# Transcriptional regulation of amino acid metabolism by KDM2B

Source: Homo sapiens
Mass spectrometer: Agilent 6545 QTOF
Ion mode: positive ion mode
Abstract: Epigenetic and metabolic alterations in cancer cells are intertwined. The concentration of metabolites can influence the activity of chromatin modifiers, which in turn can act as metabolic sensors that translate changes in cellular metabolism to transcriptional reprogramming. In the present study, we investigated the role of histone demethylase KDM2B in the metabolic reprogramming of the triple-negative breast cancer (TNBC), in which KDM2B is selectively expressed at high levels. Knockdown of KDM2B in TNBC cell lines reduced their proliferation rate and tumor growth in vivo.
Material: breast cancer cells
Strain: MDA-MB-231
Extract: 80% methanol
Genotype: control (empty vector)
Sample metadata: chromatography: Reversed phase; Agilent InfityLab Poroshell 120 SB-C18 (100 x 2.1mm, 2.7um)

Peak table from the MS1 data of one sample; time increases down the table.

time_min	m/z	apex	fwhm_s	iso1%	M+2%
7.71	483.2262	5.1e5	4	23	-
7.71	257.1851	2.2e5	11	-	-
7.72	153.1272	2.8e5	30	-	-
7.75	435.0298	5.0e5	4	23	-
7.75	266.9941	3.4e5	5	-	-
7.75	184.0966	3.1e5	5	-	-
7.75	155.1064	2.9e5	387	-	-
7.78	394.1970	7.3e5	4	15	-
7.78	139.0751	2.0e5	216	-	-
7.80	277.1181	3.6e5	4	-	-
7.80	446.2582	2.6e5	5	-	-
7.80	415.2531	2.5e5	6	-	-
7.80	460.3106	2.1e5	5	24	-
7.80	476.2871	2.0e5	5	19	-
7.81	876.8955	2.0e5	4	97	-
7.81	323.6864	1.8e5	4	41	-
7.81	592.3153	1.8e5	5	55	-
7.82	274.1644	1.1e6	20	-	-
7.82	206.0807	8.9e5	3	11	-
7.82	584.9335	3.5e5	4	93	-
7.82	412.2084	2.7e5	5	19	-
7.82	314.1957	2.4e5	14	22	-
7.84	111.0806	3.5e5	36	-	-
7.86	524.2536	3.6e5	4	28	-
7.86	286.1642	3.0e5	17	16	-
7.86	248.1484	2.9e5	63	-	-
7.86	375.2229	2.5e5	4	-	-
7.87	217.1064	3.5e5	7	-	-
7.87	276.1798	2.9e5	91	-	-
7.87	366.2013	1.8e5	4	17	-
7.88	302.1957	9.1e5	20	17	-
7.88	87.0809	5.0e5	227	-	-
7.88	113.0599	3.9e5	6	-	-
7.88	231.1699	3.2e5	3	-	-
7.88	123.0803	2.6e5	25	-	-
7.88	125.0960	2.0e5	63	-	-
7.89	186.1120	3.4e5	4	-	-
7.91	371.2069	4.4e5	5	32	-
7.91	188.1277	3.9e5	19	-	-
7.92	233.1854	2.8e5	5	-	-
7.93	320.1693	1.7e5	18	17	-
7.95	178.9634	7.5e5	40	-	-
8.00	688.2953	2.0e5	5	34	-
8.00	332.1692	1.7e5	6	-	-
8.02	457.2527	2.8e5	4	46	-
8.03	667.0928	3.3e5	6	53	-
8.03	667.3428	2.7e5	4	-	-
8.03	888.7876	2.3e5	6	126	-
8.07	247.0620	5.9e5	5	-	-
8.07	238.1068	3.6e5	5	-	-
8.07	666.8404	2.5e5	6	34	-
8.07	120.0809	2.5e5	10	-	-
8.08	236.1123	7.0e5	5	-	-
8.08	264.1434	3.3e5	6	-	-
8.08	507.1891	2.1e5	4	26	-
8.10	279.1694	1.5e6	5	-	-
8.10	394.1785	9.9e5	4	23	-
8.10	848.3842	2.3e5	4	90	-
8.10	266.1592	2.0e5	27	-	-
8.13	216.1485	3.2e5	20	25	-
8.13	215.1535	3.2e5	56	-	-
8.13	364.2316	2.8e5	19	19	-
8.14	179.0636	7.1e5	11	-	-
8.16	475.2391	4.0e5	5	-	-
8.16	218.1383	3.2e5	35	-	-
8.16	306.2266	2.6e5	13	14	-
8.20	490.2842	2.1e5	5	22	-
8.20	123.0553	2.0e5	6	-	-
8.21	620.0358	9.8e5	6	105	-
8.21	465.5289	2.5e5	6	-	-
8.21	258.1521	1.8e5	3	30	-
8.21	459.2795	1.7e5	5	-	-
8.21	520.3135	1.7e5	5	30	-
8.21	320.2059	1.7e5	45	-	-
8.22	294.9195	2.7e5	270	-	-
8.22	465.2775	2.1e5	4	57	-
8.22	139.1116	2.0e5	7	-	-
8.22	149.9972	1.8e5	255	-	-
8.24	257.1851	7.5e5	7	-	-
8.24	205.9874	4.6e5	128	-	-
8.24	412.2093	1.7e5	6	-	-
8.28	392.1616	4.2e5	4	17	-
8.28	529.2296	2.6e5	5	32	-
8.29	571.2956	1.8e5	4	56	-
8.30	290.1957	5.5e5	22	-	-
8.30	599.3459	5.0e5	5	56	-
8.30	360.2378	2.9e5	3	-	-
8.31	451.2551	3.6e5	5	20	-
8.31	139.0751	2.0e5	8	-	-
8.32	131.1542	3.4e5	162	-	-
8.34	304.1747	7.1e5	13	15	-
8.34	276.1439	5.8e5	13	13	-
8.34	139.1116	2.3e5	12	-	-
8.35	174.9881	3.2e5	8	-	-
8.36	192.1227	3.5e5	6	-	-
8.36	313.1538	3.4e5	5	29	-
8.36	203.1273	1.9e5	8	-	-
8.37	226.1583	4.3e5	7	-	-
8.38	194.1538	6.9e5	68	-	-
8.38	182.1902	2.9e5	5	-	-
8.38	364.2220	2.7e5	3	22	-
8.38	201.1119	1.8e5	44	-	-
8.39	684.7847	3.2e5	5	73	-
8.39	830.2000	1.9e5	5	-	-
8.39	129.0909	1.9e5	13	-	-
8.41	546.3071	6.3e5	5	52	-
8.42	128.1068	5.8e5	372	-	-
8.42	438.2303	3.9e5	5	27	-
8.42	948.7111	2.0e5	6	-	-
8.43	948.4620	2.8e5	7	-	-
8.44	109.1013	6.6e5	8	-	-
8.45	948.2123	2.6e5	6	25	-
8.45	129.1274	1.9e5	8	-	-
8.46	745.4013	3.7e5	6	119	-
8.46	434.2736	1.8e5	15	-	-
8.47	177.1383	4.4e5	380	-	-
8.49	123.0803	2.2e5	10	-	-
8.49	374.2166	1.8e5	67	-	-
8.50	276.1798	3.1e5	10	-	-
8.50	360.2374	3.0e5	10	23	-
8.51	332.2063	3.9e5	15	-	-
8.51	182.0230	3.8e5	420	-	-
8.52	176.1431	3.8e5	91	-	-
8.53	191.1537	6.8e5	363	-	-
8.53	113.0963	2.6e5	5	-	-
8.53	219.1489	2.1e5	4	-	-
8.54	139.0751	1.8e5	15	-	-
8.57	148.1117	2.0e5	253	-	-
8.57	107.0857	1.8e5	82	-	-
8.58	366.1748	1.7e5	4	-	-
8.59	232.1539	3.0e5	5	-	-
8.63	172.9766	6.8e5	355	-	-
8.63	260.1850	3.0e5	31	-	-
8.64	274.2009	7.3e5	10	16	-
8.64	330.1902	2.1e5	29	-	-
8.64	229.1431	1.7e5	13	-	-
8.65	238.1068	1.1e6	4	-	-
8.65	359.2287	9.3e5	5	-	-
8.65	246.1694	6.7e5	13	14	-
8.66	381.1004	9.1e5	5	36	-
8.66	199.1690	2.9e5	332	-	-
8.66	120.9794	1.8e5	10	-	-
8.67	174.9881	4.1e5	13	-	-
8.67	471.2816	3.1e5	4	23	-
8.68	366.1749	2.6e5	6	17	-
8.71	276.1438	3.5e5	13	-	-
8.71	232.1538	2.8e5	4	-	-
8.71	91.0394	2.4e5	144	-	-
8.75	335.1052	4.9e5	5	-	-
8.75	380.1636	3.5e5	4	-	-
8.75	120.9946	1.7e5	12	-	-
8.77	350.2067	3.6e5	4	19	-
8.78	123.0803	2.0e5	10	-	-
8.78	418.2427	1.7e5	20	-	-
8.79	344.2540	3.0e5	5	16	-
8.80	241.0152	5.2e5	5	9	-
8.80	254.9947	2.1e5	5	-	-
8.80	272.0338	2.0e5	4	-	-
8.81	167.1064	3.4e5	185	-	-
8.81	250.0155	2.1e5	5	-	-
8.82	373.2435	1.0e6	4	-	-
8.83	536.8044	2.2e5	6	57	-
8.83	502.5116	1.8e5	5	-	-
8.86	657.7281	2.5e5	8	124	-
8.88	274.1644	1.9e5	26	-	-
8.89	258.1697	3.8e5	9	-	-
8.89	303.2271	2.0e5	5	-	-
8.89	238.2010	1.8e5	5	-	-
8.89	290.1589	1.8e5	19	-	-
8.89	286.2009	1.7e5	17	-	-
8.90	107.0524	3.7e5	4	-	-
8.90	364.2317	2.9e5	9	22	-
8.90	121.0678	2.1e5	3	-	-
8.90	336.2009	2.0e5	13	20	-
8.92	139.0751	1.8e5	11	-	-
8.92	129.0909	1.8e5	39	-	-
8.93	284.6652	4.2e5	4	39	-
8.94	644.7980	1.7e5	3	55	-
8.95	241.1003	2.5e5	5	-	-
8.96	366.2013	3.1e5	4	21	11
8.97	204.1015	3.1e5	4	-	-
8.97	249.1590	1.8e5	4	-	-
8.98	334.1850	3.1e5	11	-	-
8.98	362.2162	2.8e5	15	-	-
9.00	200.1832	1.7e5	6	-	-
9.01	352.2324	2.7e5	14	-	-
9.01	333.2064	2.3e5	4	22	-
9.02	291.1153	5.7e5	4	-	-
9.02	169.1220	4.7e5	111	-	-
9.03	376.2250	3.5e5	3	-	-
9.04	257.0912	2.5e5	5	-	-
9.05	278.1933	1.2e6	5	12	-
9.05	189.1289	1.1e6	5	-	-
9.05	277.0733	8.0e5	5	13	-
9.05	107.0859	7.1e5	6	-	-
9.05	277.1968	5.4e5	5	-	-
9.05	81.0705	5.0e5	6	-	-
9.05	188.1326	3.0e5	3	-	-
9.05	243.0511	2.7e5	6	-	-
9.05	261.1003	2.6e5	5	-	-
